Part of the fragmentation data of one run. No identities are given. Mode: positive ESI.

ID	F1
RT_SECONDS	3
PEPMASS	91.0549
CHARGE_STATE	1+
53.9700 <1>
64.0191 <5>
65.0394 <22>
73.0474 <2>
91.0548 <100>

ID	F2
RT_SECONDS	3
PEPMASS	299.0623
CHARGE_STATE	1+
73.0475 <22>
91.0578 <38>
145.8746 <18>
224.2176 <37>
268.9986 <57>
285.0289 <100>
299.0621 <59>

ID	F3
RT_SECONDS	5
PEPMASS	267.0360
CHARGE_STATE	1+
73.0475 <57>
91.0581 <100>
95.0747 <9>
180.1324 <8>
193.9328 <9>
208.1306 <9>
226.7478 <11>
229.0012 <26>
247.0125 <14>
252.9840 <24>
265.0200 <10>
267.0325 <16>

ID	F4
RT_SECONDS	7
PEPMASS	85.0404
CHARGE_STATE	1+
57.0343 <4>
57.0706 <13>
59.0320 <30>
61.0112 <23>
62.9904 <3>
66.0950 <3>
67.0550 <47>
70.0657 <6>
75.0267 <20>
77.0424 <68>
79.0216 <21>
85.0403 <100>

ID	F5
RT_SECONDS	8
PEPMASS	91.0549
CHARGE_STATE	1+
64.0189 <4>
65.0394 <20>
73.0475 <1>
89.0615 <1>
91.0548 <100>

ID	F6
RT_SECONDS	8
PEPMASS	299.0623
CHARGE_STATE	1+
51.9209 <12>
91.0578 <26>
109.1345 <11>
157.9860 <12>
223.8731 <28>
245.9064 <15>
256.9135 <12>
268.9983 <20>
285.0289 <100>
299.0618 <34>

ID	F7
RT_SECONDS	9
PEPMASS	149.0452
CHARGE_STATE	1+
65.0393 <6>
67.0299 <100>
73.0475 <25>
75.0270 <13>
91.0581 <58>
93.0376 <20>
93.0548 <5>
111.0440 <2>
121.0292 <19>
121.0384 <4>
121.0653 <4>
131.0325 <3>
133.0150 <4>
149.0450 <23>

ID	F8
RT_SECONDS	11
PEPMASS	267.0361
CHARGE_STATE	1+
68.9749 <7>
73.0476 <60>
74.0888 <8>
76.9364 <7>
91.0581 <100>
218.9252 <24>
218.9514 <27>
227.0229 <10>
229.0022 <26>
252.9835 <21>
265.0222 <14>
267.0327 <18>

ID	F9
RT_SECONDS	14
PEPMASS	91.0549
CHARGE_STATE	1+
64.0189 <5>
65.0394 <17>
73.0475 <2>
91.0548 <100>

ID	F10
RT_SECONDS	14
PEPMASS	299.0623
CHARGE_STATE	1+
73.0478 <17>
88.0916 <15>
91.0583 <30>
219.9824 <70>
268.9972 <42>
279.8636 <17>
285.0286 <100>
299.0627 <50>

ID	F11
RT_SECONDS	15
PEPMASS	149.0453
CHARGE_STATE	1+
65.0394 <4>
67.0298 <100>
73.0476 <21>
75.0269 <9>
91.0581 <33>
93.0375 <16>
93.0548 <6>
93.0707 <3>
114.0736 <2>
121.0288 <14>
121.0390 <3>
121.0656 <4>
149.0445 <17>

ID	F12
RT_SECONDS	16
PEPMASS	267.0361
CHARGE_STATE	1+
72.9481 <7>
73.0476 <56>
90.0651 <6>
91.0580 <100>
181.0751 <7>
227.0225 <13>
229.0014 <29>
252.9839 <16>
265.0206 <11>
267.0331 <13>

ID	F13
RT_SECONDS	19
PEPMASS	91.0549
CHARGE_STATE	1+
64.0188 <4>
65.0394 <20>
73.0477 <2>
74.0005 <1>
91.0548 <100>

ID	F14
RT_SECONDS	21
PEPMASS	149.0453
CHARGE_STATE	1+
73.0477 <44>
75.0269 <29>
91.0582 <100>
93.0370 <48>
115.9702 <18>
121.0288 <31>
131.0332 <19>
149.0451 <60>

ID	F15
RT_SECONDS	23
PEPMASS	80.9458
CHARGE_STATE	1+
53.0028 <5>
53.0394 <34>
56.9656 <14>
66.0473 <5>
79.0550 <100>
80.9458 <9>

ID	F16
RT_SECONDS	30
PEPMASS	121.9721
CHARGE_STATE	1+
56.0502 <3>
80.9458 <41>
98.9562 <10>
116.9667 <100>

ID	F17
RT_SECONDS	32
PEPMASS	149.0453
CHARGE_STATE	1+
73.0476 <32>
75.0271 <25>
91.0580 <100>
93.0373 <49>
121.0288 <21>
149.0451 <61>

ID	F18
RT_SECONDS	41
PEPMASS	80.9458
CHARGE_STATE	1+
53.0394 <24>
56.9655 <13>
63.9430 <5>
66.0469 <6>
79.0550 <100>
80.9456 <5>

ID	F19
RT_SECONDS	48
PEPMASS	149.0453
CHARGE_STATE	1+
73.0474 <33>
75.0270 <23>
91.0579 <100>
93.0372 <42>
93.0702 <12>
107.9060 <12>
121.0287 <44>
121.0392 <15>
125.9176 <14>
131.0324 <15>
149.0451 <65>

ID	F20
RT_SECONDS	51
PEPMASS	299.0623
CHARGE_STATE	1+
54.0539 <3>
91.0581 <4>
219.9800 <19>
267.0005 <4>
269.1037 <4>
272.7493 <3>
276.1807 <4>
281.0519 <5>
283.0302 <25>
285.0291 <6>
299.0620 <100>

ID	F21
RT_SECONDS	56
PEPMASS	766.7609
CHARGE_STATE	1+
99.0127 <4>
106.9514 <5>
112.8956 <3>
122.9249 <100>
190.9119 <18>
206.8860 <5>
242.9258 <11>
258.8996 <34>
274.8732 <19>

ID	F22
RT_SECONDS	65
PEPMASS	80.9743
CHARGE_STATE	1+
53.0395 <41>
62.9640 <13>
76.0223 <6>
79.0549 <100>

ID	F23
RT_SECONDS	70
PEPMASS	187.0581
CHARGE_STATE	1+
88.0222 <8>
98.9848 <100>
113.0003 <49>
129.1725 <3>
140.9950 <60>
187.0575 <11>

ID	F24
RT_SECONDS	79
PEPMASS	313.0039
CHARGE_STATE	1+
116.9673 <3>
130.9823 <24>
166.9823 <5>
184.9927 <100>
208.0083 <7>
212.9875 <25>
232.1795 <2>

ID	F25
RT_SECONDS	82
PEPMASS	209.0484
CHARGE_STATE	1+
62.9333 <12>
70.0659 <100>
84.0450 <52>
91.0578 <15>
129.1072 <13>
181.0974 <57>
203.9377 <42>
209.0471 <17>

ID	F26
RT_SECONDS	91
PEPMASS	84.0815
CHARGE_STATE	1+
53.0029 <6>
55.0550 <6>
56.0503 <56>
84.0815 <100>

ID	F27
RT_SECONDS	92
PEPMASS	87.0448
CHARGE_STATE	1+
53.0029 <3>
55.0552 <4>
56.9656 <8>
59.0500 <28>
69.0343 <6>
69.0706 <73>
70.0659 <6>
87.0447 <100>

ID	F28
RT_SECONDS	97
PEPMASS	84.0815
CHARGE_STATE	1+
53.0029 <13>
55.0550 <7>
56.0503 <59>
84.0814 <100>

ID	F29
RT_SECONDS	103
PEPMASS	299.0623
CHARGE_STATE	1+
63.9481 <2>
85.9665 <2>
91.0580 <4>
197.0502 <3>
218.2259 <15>
218.2517 <5>
256.8997 <4>
266.9983 <6>
281.0515 <3>
283.0315 <19>
285.0290 <8>
299.0623 <100>

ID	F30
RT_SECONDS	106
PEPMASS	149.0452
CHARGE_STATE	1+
65.0392 <16>
73.0475 <45>
75.0271 <29>
91.0579 <100>
93.0372 <55>
105.9549 <16>
121.0289 <39>
143.9281 <19>
149.0446 <73>

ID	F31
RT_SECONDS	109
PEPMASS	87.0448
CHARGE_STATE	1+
53.0031 <5>
55.0550 <8>
56.9656 <11>
59.0500 <13>
69.0344 <3>
69.0706 <95>
70.0657 <4>
87.0447 <100>

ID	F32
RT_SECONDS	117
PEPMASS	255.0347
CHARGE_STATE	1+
55.0186 <4>
99.9525 <3>
116.9667 <7>
130.9821 <38>
166.9821 <6>
167.0353 <4>
171.0132 <22>
184.9928 <100>
208.0090 <5>
212.9890 <4>
227.0392 <18>
227.8762 <4>
230.9848 <4>

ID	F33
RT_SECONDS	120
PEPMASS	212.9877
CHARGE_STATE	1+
55.0185 <8>
80.9455 <3>
116.9668 <14>
122.0718 <3>
130.9821 <68>
153.9977 <2>
166.9818 <5>
174.9851 <3>
181.1754 <2>
184.9927 <100>
208.0079 <6>

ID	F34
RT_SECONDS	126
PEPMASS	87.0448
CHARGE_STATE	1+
53.0029 <7>
55.0550 <10>
56.9657 <16>
59.0499 <18>
67.0549 <3>
69.0343 <6>
69.0706 <94>
70.0658 <4>
84.0155 <5>
87.0447 <100>

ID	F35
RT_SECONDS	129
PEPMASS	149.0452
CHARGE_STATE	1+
73.0473 <55>
75.0268 <26>
86.0521 <13>
91.0583 <100>
93.0372 <44>
121.0288 <31>
149.0450 <61>

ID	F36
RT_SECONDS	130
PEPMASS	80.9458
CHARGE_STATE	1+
53.0394 <29>
56.9655 <21>
79.0549 <100>

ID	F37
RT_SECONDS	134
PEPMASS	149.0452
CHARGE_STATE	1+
62.9791 <20>
73.0473 <54>
75.0270 <32>
91.0581 <100>
93.0375 <44>
95.0414 <19>
121.0288 <34>
149.0448 <76>

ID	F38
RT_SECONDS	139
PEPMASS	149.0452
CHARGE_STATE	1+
73.0475 <60>
75.0269 <31>
88.0551 <14>
91.0583 <100>
93.0371 <69>
115.9707 <21>
121.0288 <37>
149.0450 <67>

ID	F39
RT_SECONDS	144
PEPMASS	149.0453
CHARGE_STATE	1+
73.0475 <49>
75.0266 <22>
91.0581 <100>
93.0368 <64>
118.0165 <18>
121.0289 <35>
121.0397 <18>
121.0646 <17>
131.0324 <23>
149.0449 <90>

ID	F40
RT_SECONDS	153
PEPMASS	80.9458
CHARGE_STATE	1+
53.0394 <35>
56.9656 <23>
63.9432 <13>
64.9420 <7>
79.0550 <100>
80.9459 <8>

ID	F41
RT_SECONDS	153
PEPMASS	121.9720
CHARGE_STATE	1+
80.9458 <41>
98.9563 <11>
116.9667 <100>

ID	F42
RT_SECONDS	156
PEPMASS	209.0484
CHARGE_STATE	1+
133.9648 <7>
135.0238 <8>
154.8618 <7>
185.9273 <22>
203.9387 <100>

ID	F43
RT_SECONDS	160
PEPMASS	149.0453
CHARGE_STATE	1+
73.0474 <46>
75.0267 <33>
91.0582 <100>
93.0369 <55>
93.0701 <18>
121.0287 <37>
121.0646 <15>
141.1792 <16>
149.0446 <57>

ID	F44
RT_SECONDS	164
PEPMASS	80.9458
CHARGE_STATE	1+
53.0394 <27>
55.9964 <6>
56.9656 <23>
79.0550 <100>

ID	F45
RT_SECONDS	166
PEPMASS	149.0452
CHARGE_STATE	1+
73.0474 <37>
75.0269 <25>
81.0515 <13>
91.0582 <100>
93.0371 <54>
93.0704 <19>
105.9853 <13>
107.9071 <19>
115.9707 <16>
121.0289 <25>
149.0443 <56>

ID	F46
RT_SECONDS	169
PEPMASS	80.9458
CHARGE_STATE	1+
53.0282 <6>
53.0393 <38>
54.9304 <5>
56.9654 <18>
79.0549 <100>

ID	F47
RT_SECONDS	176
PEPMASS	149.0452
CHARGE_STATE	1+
73.0475 <40>
75.0266 <25>
91.0581 <100>
93.0370 <51>
121.0287 <36>
149.0448 <59>

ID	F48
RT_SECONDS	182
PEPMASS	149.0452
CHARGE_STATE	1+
73.0474 <45>
75.0268 <32>
91.0582 <100>
93.0367 <42>
121.0284 <42>
131.0318 <20>
149.0447 <58>

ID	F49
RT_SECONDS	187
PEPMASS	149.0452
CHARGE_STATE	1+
73.0474 <40>
75.0267 <26>
91.0581 <100>
93.0371 <47>
107.9066 <15>
112.0533 <15>
115.9706 <16>
117.1498 <13>
121.0281 <30>
121.0647 <20>
149.0442 <58>

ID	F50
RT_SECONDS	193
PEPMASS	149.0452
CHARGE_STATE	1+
73.0475 <50>
75.0269 <38>
91.0579 <100>
93.0375 <75>
121.0288 <45>
141.1169 <16>
149.0445 <57>

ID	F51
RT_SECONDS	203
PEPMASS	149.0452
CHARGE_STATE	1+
73.0473 <63>
75.0270 <40>
91.0582 <100>
93.0370 <61>
102.0374 <30>
121.0283 <57>
149.0449 <84>

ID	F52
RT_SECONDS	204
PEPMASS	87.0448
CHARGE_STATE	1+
53.0029 <5>
55.0550 <10>
56.9656 <23>
59.0499 <11>
69.0343 <4>
69.0707 <98>
70.0659 <5>
84.0155 <7>
87.0447 <100>

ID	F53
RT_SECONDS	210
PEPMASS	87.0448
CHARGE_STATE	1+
53.0031 <6>
55.0551 <7>
56.9656 <20>
58.9617 <3>
59.0500 <17>
69.0341 <4>
69.0706 <90>
70.0659 <9>
84.0159 <3>
87.0447 <100>

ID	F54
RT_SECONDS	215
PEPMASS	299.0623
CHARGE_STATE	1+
77.9889 <3>
80.1024 <3>
91.0582 <4>
219.9812 <10>
220.0087 <8>
267.0019 <3>
281.0531 <3>
283.0295 <20>
285.0280 <9>
299.0624 <100>

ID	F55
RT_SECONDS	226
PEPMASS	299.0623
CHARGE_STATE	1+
53.0382 <4>
91.0578 <6>
219.9764 <16>
220.0027 <7>
237.9400 <4>
247.1691 <4>
266.9984 <9>
269.0010 <5>
281.0507 <5>
283.0304 <24>
285.0282 <8>
299.0621 <100>

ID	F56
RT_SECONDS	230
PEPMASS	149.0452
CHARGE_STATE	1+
65.0394 <22>
73.0474 <51>
75.0269 <32>
86.0239 <14>
91.0582 <100>
93.0370 <50>
121.0290 <30>
149.0452 <42>

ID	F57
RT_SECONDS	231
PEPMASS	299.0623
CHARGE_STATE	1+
91.0581 <8>
197.2006 <3>
219.9703 <6>
219.9965 <12>
266.9988 <5>
283.0301 <21>
285.0313 <6>
287.8314 <4>
299.0621 <100>

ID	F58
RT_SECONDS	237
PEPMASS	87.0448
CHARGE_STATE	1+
53.0030 <5>
54.9196 <3>
55.0551 <7>
55.0785 <3>
56.9656 <19>
59.0500 <12>
69.0344 <5>
69.0706 <94>
70.0660 <6>
79.9053 <3>
84.0159 <3>
87.0447 <100>

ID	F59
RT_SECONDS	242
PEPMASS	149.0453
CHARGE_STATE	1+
65.0393 <23>
73.0475 <50>
75.0268 <27>
91.0581 <100>
93.0371 <53>
93.0710 <18>
121.0291 <33>
149.0450 <63>

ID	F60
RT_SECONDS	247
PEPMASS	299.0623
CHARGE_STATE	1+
101.0841 <3>
227.8670 <5>
266.9979 <5>
283.0301 <14>
285.0304 <8>
299.0616 <100>

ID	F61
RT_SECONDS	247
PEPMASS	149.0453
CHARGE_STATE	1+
65.0393 <16>
73.0476 <50>
75.0269 <31>
91.0583 <100>
93.0367 <46>
121.0286 <61>
121.0384 <18>
126.8762 <14>
149.0447 <77>

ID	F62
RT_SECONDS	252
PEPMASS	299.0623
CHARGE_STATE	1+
51.0084 <4>
91.0577 <5>
187.0951 <4>
221.7686 <9>
221.7941 <8>
233.9414 <4>
268.9981 <4>
281.0517 <7>
283.0309 <19>
285.0273 <9>
299.0624 <100>

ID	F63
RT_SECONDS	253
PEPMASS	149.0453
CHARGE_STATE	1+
51.0193 <13>
73.0474 <39>
75.0268 <23>
91.0580 <100>
93.0370 <51>
121.0290 <34>
121.0652 <15>
149.0444 <50>

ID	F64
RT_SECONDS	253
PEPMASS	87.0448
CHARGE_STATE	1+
53.0030 <5>
53.9989 <2>
55.0551 <7>
56.9655 <18>
59.0499 <12>
69.0707 <85>
70.0659 <9>
84.0159 <3>
87.0447 <100>

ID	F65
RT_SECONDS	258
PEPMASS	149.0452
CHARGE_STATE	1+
73.0475 <76>
75.0270 <37>
91.0581 <100>
93.0372 <63>
121.0290 <57>
149.0452 <82>

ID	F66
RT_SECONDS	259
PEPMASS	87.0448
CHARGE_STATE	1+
53.0030 <9>
55.0551 <5>
56.9656 <21>
59.0500 <14>
69.0706 <86>
70.0660 <7>
84.0158 <6>
87.0448 <100>

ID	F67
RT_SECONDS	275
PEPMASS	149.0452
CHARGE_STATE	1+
73.0477 <48>
75.0271 <34>
77.9726 <15>
91.0579 <100>
93.0375 <42>
121.0288 <54>
149.0450 <64>

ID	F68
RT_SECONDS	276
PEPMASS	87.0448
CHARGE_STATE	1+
53.0029 <4>
55.0551 <7>
56.9656 <26>
59.0500 <15>
69.0345 <3>
69.0707 <91>
70.0659 <8>
84.0163 <3>
87.0448 <100>

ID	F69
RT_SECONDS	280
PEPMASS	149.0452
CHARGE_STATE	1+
73.0473 <38>
75.0270 <25>
91.0583 <100>
93.0370 <37>
93.0703 <17>
121.0287 <35>
121.0390 <21>
149.0445 <47>

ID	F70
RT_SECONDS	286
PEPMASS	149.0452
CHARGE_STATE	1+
73.0474 <34>
75.0268 <35>
91.0581 <100>
93.0372 <33>
121.0288 <50>
121.0649 <16>
149.0446 <54>

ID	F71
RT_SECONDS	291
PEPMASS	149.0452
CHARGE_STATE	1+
73.0475 <44>
91.0583 <100>
93.0371 <58>
107.9061 <17>
121.0285 <49>
121.0648 <19>
149.0448 <52>

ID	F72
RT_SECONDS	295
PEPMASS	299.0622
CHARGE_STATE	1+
73.0476 <6>
76.9048 <4>
91.0581 <7>
159.7986 <4>
219.9947 <21>
267.0001 <4>
283.0303 <22>
285.0306 <6>
299.0624 <100>

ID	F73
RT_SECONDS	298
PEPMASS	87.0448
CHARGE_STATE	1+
52.9008 <3>
53.0031 <5>
55.0551 <6>
56.0429 <3>
56.9656 <24>
57.8955 <3>
59.0499 <11>
69.0706 <81>
70.0659 <7>
87.0448 <100>

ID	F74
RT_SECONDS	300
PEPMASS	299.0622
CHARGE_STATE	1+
219.9924 <17>
268.9973 <5>
283.0308 <19>
285.0282 <8>
299.0620 <100>

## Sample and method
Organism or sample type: Escherichia coli
MS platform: Q Exactive HF
Study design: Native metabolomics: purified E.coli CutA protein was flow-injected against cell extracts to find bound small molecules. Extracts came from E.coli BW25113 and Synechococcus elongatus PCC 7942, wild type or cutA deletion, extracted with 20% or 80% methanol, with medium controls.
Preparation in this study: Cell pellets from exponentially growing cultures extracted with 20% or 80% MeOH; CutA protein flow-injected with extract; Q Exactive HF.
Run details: genotype: wild type; treatment: CutA protein flow injection; extract: 20% methanol
Study: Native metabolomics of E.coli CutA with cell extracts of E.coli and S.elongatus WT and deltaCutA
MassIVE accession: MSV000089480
